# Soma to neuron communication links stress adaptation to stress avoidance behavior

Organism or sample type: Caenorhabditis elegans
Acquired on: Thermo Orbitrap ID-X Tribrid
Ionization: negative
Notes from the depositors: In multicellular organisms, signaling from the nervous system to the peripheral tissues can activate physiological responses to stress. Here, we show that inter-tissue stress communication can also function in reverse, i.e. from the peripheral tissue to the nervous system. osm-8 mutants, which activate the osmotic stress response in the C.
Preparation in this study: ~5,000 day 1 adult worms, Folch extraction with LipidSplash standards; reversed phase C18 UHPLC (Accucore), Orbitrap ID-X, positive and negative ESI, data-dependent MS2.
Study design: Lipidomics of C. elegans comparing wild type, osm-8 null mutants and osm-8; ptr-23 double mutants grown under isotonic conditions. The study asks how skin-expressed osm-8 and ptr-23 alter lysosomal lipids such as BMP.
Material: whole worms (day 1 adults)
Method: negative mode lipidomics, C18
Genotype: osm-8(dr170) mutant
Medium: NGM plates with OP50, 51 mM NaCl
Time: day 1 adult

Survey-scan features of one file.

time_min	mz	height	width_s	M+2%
4.13	531.2442	5.9e4	55	-
4.13	565.2862	5.7e4	36	-
4.13	501.2336	5.6e4	49	-
4.13	274.1012	5.4e4	49	-
4.13	559.3498	5.3e4	18	-
4.13	463.2545	5.0e4	67	-
4.13	569.3690	5.0e4	8	-
4.13	551.3071	4.4e4	18	-
4.13	810.4919	3.6e4	12	-
4.16	506.3248	1.8e5	15	-
4.16	758.4604	6.9e4	14	-
4.16	255.2239	6.6e4	33	-
4.16	587.1474	6.1e4	20	-
4.16	285.9997	5.2e4	73	-
4.16	295.1186	4.8e4	46	-
4.18	916.5324	1.5e5	8	-
4.18	826.4869	6.5e4	36	-
4.18	525.4522	4.2e4	33	-
4.18	483.3323	3.8e4	32	-
4.18	551.4312	3.8e4	6	-
4.18	331.2125	3.7e4	27	-
4.18	437.2389	3.6e4	21	-
4.21	569.1367	2.2e5	14	-
4.21	545.3693	7.6e4	14	-
4.21	323.2204	6.1e4	11	-
4.23	476.3143	1.2e5	11	-
4.23	547.3119	5.4e4	47	-
4.23	495.4416	4.7e4	20	-
4.23	531.1212	4.3e4	18	-
4.23	808.4762	4.2e4	20	-
4.26	409.3683	8.4e4	50	-
4.26	561.2912	5.8e4	33	-
4.26	856.5328	5.1e4	21	-
4.26	250.1447	5.1e4	15	-
4.26	441.2490	5.0e4	27	-
4.26	618.3771	4.9e4	12	-
4.26	357.2643	4.8e4	24	-
4.26	353.1966	4.4e4	15	-
4.26	317.9766	4.3e4	43	-
4.26	816.5021	4.1e4	17	-
4.26	471.3325	3.6e4	18	-
4.28	465.1982	2.6e5	8	-
4.28	293.0700	2.4e5	8	-
4.28	398.2333	1.1e5	9	-
4.28	604.3615	1.0e5	8	-
4.28	892.5335	5.6e4	15	-
4.28	491.2129	4.5e4	49	-
4.28	415.2697	4.4e4	49	-
4.28	609.5093	4.3e4	35	-
4.28	868.5334	4.3e4	20	-
4.28	436.1819	4.1e4	38	-
4.33	706.4291	7.5e4	11	-
4.33	888.5590	6.1e4	24	-
4.33	523.4364	5.7e4	61	-
4.33	299.0059	4.8e4	58	-
4.33	886.5438	4.5e4	36	-
4.33	281.1030	3.9e4	18	-
4.33	431.2646	3.8e4	38	-
4.36	421.3438	2.3e5	8	-
4.36	398.3055	6.7e4	6	-
4.36	650.4032	6.1e4	8	-
4.36	898.5438	5.5e4	8	-
4.36	854.5176	4.4e4	14	-
4.36	914.5391	4.1e4	15	-
4.36	656.3933	3.9e4	9	-
4.38	419.2386	4.5e4	24	-
4.38	561.2550	4.5e4	21	-
4.38	563.2707	4.1e4	38	-
4.38	469.2287	3.8e4	27	-
4.41	359.1531	2.5e5	9	-
4.41	584.2200	1.2e5	8	-
4.41	349.1865	4.9e4	41	-
4.41	796.4762	4.7e4	12	-
4.41	391.2333	4.0e4	23	-
4.41	577.3225	3.9e4	9	-
4.44	305.1240	4.8e4	61	-
4.44	441.2127	4.7e4	24	-
4.44	513.3429	4.3e4	14	-
4.44	551.4311	3.7e4	17	-
4.46	432.3326	9.2e4	6	-
4.46	918.5483	7.8e4	23	-
4.46	345.1187	4.0e4	17	-
4.46	786.4916	3.8e4	9	-
4.46	389.1448	3.6e4	14	-
4.49	546.3173	2.1e5	6	-
4.49	894.5485	1.3e5	35	-
4.49	497.4208	1.1e5	52	-
4.49	813.4702	1.0e5	20	-
4.49	479.4102	1.0e5	74	-
4.49	784.4760	4.8e4	17	-
4.49	261.1705	4.2e4	35	-
4.49	605.2812	4.1e4	14	-
4.49	455.2282	4.0e4	26	-
4.51	387.2512	2.0e5	8	-
4.51	493.2474	1.1e5	6	-
4.51	551.2706	4.8e4	37	-
4.51	321.1917	4.0e4	18	-
4.54	341.2692	1.6e5	11	-
4.54	465.1982	1.2e5	9	-
4.54	362.1899	4.7e4	18	-
